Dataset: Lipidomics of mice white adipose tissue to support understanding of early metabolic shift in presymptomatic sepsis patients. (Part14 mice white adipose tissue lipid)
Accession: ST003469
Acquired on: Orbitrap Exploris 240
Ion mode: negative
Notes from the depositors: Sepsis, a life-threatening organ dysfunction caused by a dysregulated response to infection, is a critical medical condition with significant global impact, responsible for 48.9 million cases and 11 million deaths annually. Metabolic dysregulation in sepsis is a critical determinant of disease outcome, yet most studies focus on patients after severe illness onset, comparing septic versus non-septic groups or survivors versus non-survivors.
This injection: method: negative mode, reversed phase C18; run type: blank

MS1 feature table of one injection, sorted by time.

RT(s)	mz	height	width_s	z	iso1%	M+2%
257	566.146	2.2e4	9	-	-	-
258	703.748	2.4e4	12	-	-	-
259	755.760	2.5e4	7	-	-	-
259	492.898	2.7e4	56	-	-	-
260	212.911	3.9e4	6	-	-	-
261	576.802	2.6e4	25	-	-	-
261	243.947	2.3e4	51	-	-	-
261	634.761	3.1e4	74	-	-	-
261	774.808	2.6e4	41	-	-	-
261	212.929	2.5e4	22	-	-	-
261	686.773	2.4e4	23	-	-	-
262	722.795	2.8e4	49	-	-	-
262	768.791	2.6e4	23	-	-	-
263	309.895	2.7e4	21	-	-	-
263	280.825	2.6e4	8	-	-	-
263	769.986	2.3e4	5	-	-	-
263	777.020	5.0e4	7	-	-	-
264	564.148	2.7e4	38	-	-	-
264	437.814	2.4e4	78	-	-	-
265	768.988	3.6e4	7	-	-	-
265	584.206	2.4e4	31	-	-	-
265	716.776	2.4e4	9	-	-	-
265	304.903	2.3e4	7	-	-	-
265	641.776	2.7e4	18	-	-	-
265	361.970	2.5e4	9	-	-	-
265	214.783	2.5e4	57	-	-	-
265	320.875	2.4e4	24	-	-	-
266	273.918	4.1e4	17	-	-	-
266	754.965	2.8e4	7	-	-	-
266	381.859	2.6e4	45	-	-	-
267	367.907	2.4e4	17	-	-	-
268	644.787	3.4e4	39	-	-	-
268	309.870	2.3e4	4	-	-	-
269	213.870	3.1e4	45	-	-	-
269	622.856	2.7e4	23	-	-	-
269	491.359	2.4e4	23	-	-	-
270	576.175	2.9e4	11	-	-	-
270	385.892	2.6e4	10	-	-	-
270	589.833	2.5e4	21	-	-	-
270	224.803	2.3e4	9	-	-	-
270	223.899	3.8e4	11	-	-	-
270	508.817	2.3e4	3	-	-	-
272	564.344	4.6e4	5	-	-	-
272	227.932	2.6e4	19	-	-	-
273	272.959	2.9e4	91	-	-	-
273	458.129	2.3e4	8	-	-	-
274	308.936	2.7e4	27	-	-	-
274	515.115	2.2e4	12	-	-	-
275	443.831	2.6e4	56	-	-	-
276	506.134	2.8e4	13	-	-	-
276	241.883	2.5e4	15	-	-	-
276	299.919	2.4e4	23	-	-	-
277	566.835	2.7e4	29	-	-	-
277	492.832	2.6e4	16	-	-	-
279	576.802	2.8e4	34	-	-	-
279	680.757	2.4e4	7	-	-	-
279	381.859	2.7e4	8	-	-	-
280	625.803	3.2e4	120	-	-	-
280	520.832	2.6e4	16	-	-	-
280	603.810	2.3e4	25	-	-	-
282	328.881	2.5e4	8	-	-	-
282	666.060	2.4e4	5	-	-	-
282	703.748	2.3e4	11	-	-	-
283	635.760	3.6e4	17	-	-	-
283	238.858	3.0e4	40	-	-	-
283	234.912	2.2e4	11	-	-	-
283	343.910	3.4e4	32	-	-	-
283	535.289	2.6e4	11	-	-	-
285	514.893	3.1e4	124	-	-	-
285	457.879	3.0e4	25	-	-	-
285	573.789	2.9e4	88	-	-	-
285	564.148	2.5e4	66	-	-	-
285	293.884	2.4e4	17	-	-	-
285	251.787	2.3e4	11	-	-	-
285	278.828	3.4e4	9	-	-	-
286	793.168	3.3e4	5	1	72	73
286	234.158	2.6e4	11	-	-	-
286	354.913	2.5e4	30	-	-	-
286	361.889	2.3e4	8	-	-	-
286	411.881	2.2e4	26	-	-	-
287	687.774	3.9e4	14	-	-	-
287	906.061	3.5e4	3	1	74	-
287	379.156	2.4e4	11	-	-	-
287	905.062	3.7e4	3	-	-	-
287	944.066	2.5e4	3	-	-	-
288	686.774	3.5e4	5	-	-	-
288	275.879	2.6e4	7	-	-	-
288	395.909	2.5e4	26	-	-	-
288	588.820	2.4e4	5	-	-	-
289	254.916	2.4e4	4	-	-	-
289	207.830	2.3e4	4	-	-	-
290	262.857	2.3e4	26	-	-	-
292	576.175	2.9e4	53	-	-	-
293	314.736	2.4e4	9	-	-	-
293	291.200	3.4e4	15	-	-	-
293	361.970	2.2e4	5	-	-	-
293	204.980	2.2e4	37	-	-	-
294	384.875	2.8e4	55	-	-	-
295	355.855	2.9e4	17	-	-	-
295	479.800	2.8e4	17	-	-	-
295	293.884	2.7e4	11	-	-	-
295	492.899	2.9e4	19	-	-	-
295	323.885	2.3e4	27	-	-	-
296	227.796	3.7e4	27	-	-	-
296	212.929	2.9e4	15	-	-	-
297	211.949	2.7e4	43	-	-	-
297	222.028	2.6e4	17	-	-	-
297	234.912	2.4e4	13	-	-	-
298	366.906	2.2e4	9	-	-	-
299	520.832	2.4e4	8	-	-	-
300	634.761	2.8e4	40	-	-	-
300	603.810	2.6e4	23	-	-	-
300	227.932	2.5e4	13	-	-	-
300	299.919	2.2e4	16	-	-	-
300	212.911	5.3e4	8	-	-	-
300	680.758	3.4e4	18	-	-	-
300	204.940	3.2e4	18	-	-	-
300	236.929	2.6e4	5	-	-	-
300	324.882	2.4e4	18	-	-	-
300	298.156	2.3e4	13	-	-	-
303	395.908	2.6e4	43	-	-	-
303	774.809	2.4e4	4	-	-	-
303	213.871	2.3e4	30	-	-	-
303	223.848	2.2e4	37	-	-	-
304	389.891	2.9e4	12	-	-	-
304	305.899	2.4e4	30	-	-	-
304	233.930	2.3e4	22	-	-	-
305	628.807	3.2e4	25	-	-	-
305	436.816	3.6e4	13	-	-	-
306	768.792	3.2e4	29	-	-	-
306	660.825	2.7e4	35	-	-	-
306	238.858	2.5e4	29	-	-	-
307	589.833	2.2e4	12	-	-	-
307	588.820	2.5e4	15	-	-	-
308	367.907	2.7e4	13	-	-	-
308	393.171	2.5e4	17	-	-	-
309	362.941	2.8e4	16	-	-	-
309	304.940	2.7e4	70	-	-	-
309	281.854	2.4e4	12	-	-	-
309	202.073	2.2e4	5	-	-	-
310	248.849	2.7e4	7	-	-	-
310	612.770	2.6e4	10	-	-	-
310	258.916	2.6e4	12	-	-	-
311	626.253	3.2e4	51	-	-	-
311	656.806	2.4e4	5	-	-	-
311	584.206	2.4e4	22	-	-	-
312	443.831	3.3e4	38	-	-	-
313	634.761	3.0e4	15	-	-	-
313	716.778	2.8e4	19	-	-	-
313	309.174	2.6e4	25	-	-	-
313	566.774	2.3e4	5	-	-	-
313	608.193	3.5e4	16	-	-	-
313	622.857	2.8e4	48	-	-	-
313	500.141	2.5e4	7	-	-	-
314	644.787	2.4e4	23	-	-	-
315	722.795	3.0e4	37	-	-	-
315	308.936	2.4e4	54	-	-	-
315	755.761	2.3e4	25	-	-	-
315	379.156	2.2e4	26	-	-	-
316	748.744	2.8e4	13	-	-	-
317	281.950	3.2e4	15	-	-	-
317	491.359	2.5e4	27	-	-	-
317	234.912	2.3e4	14	-	-	-
318	774.809	2.4e4	8	-	-	-
318	306.919	2.3e4	24	-	-	-
318	328.904	2.3e4	6	-	-	-
319	247.840	3.1e4	63	-	-	-
319	405.863	2.5e4	11	-	-	-
319	281.854	2.4e4	13	-	-	-
319	566.835	2.9e4	41	-	-	-
319	588.820	2.8e4	8	-	-	-
319	280.825	2.8e4	56	-	-	-
319	306.909	2.2e4	9	-	-	-
320	563.833	2.3e4	16	-	-	-
320	243.947	2.3e4	13	-	-	-
321	385.892	2.6e4	11	-	-	-
321	203.060	2.3e4	9	-	-	-
321	248.887	2.3e4	8	-	-	-
322	233.930	3.1e4	23	-	-	-
322	299.919	3.0e4	22	-	-	-
322	256.940	2.9e4	13	-	-	-
322	314.736	2.7e4	38	-	-	-
322	221.851	2.2e4	12	-	-	-
323	213.870	3.3e4	22	-	-	-
323	450.845	3.1e4	121	-	-	-
323	354.913	3.0e4	36	-	-	-
324	473.852	4.6e4	103	-	-	-
324	411.881	2.4e4	7	-	-	-
324	256.822	2.2e4	7	-	-	-
325	312.856	3.0e4	77	-	-	-
325	783.128	3.5e4	5	1	73	73
325	389.891	3.0e4	44	-	-	-
325	280.941	2.3e4	8	-	-	-
326	802.053	4.0e4	3	-	-	-
326	439.888	3.6e4	20	-	-	-
326	560.819	3.2e4	21	-	-	-
326	241.883	3.0e4	47	-	-	-
326	384.875	2.7e4	30	-	-	-
326	506.133	2.4e4	16	-	-	-
327	822.072	3.5e4	5	1	82	102
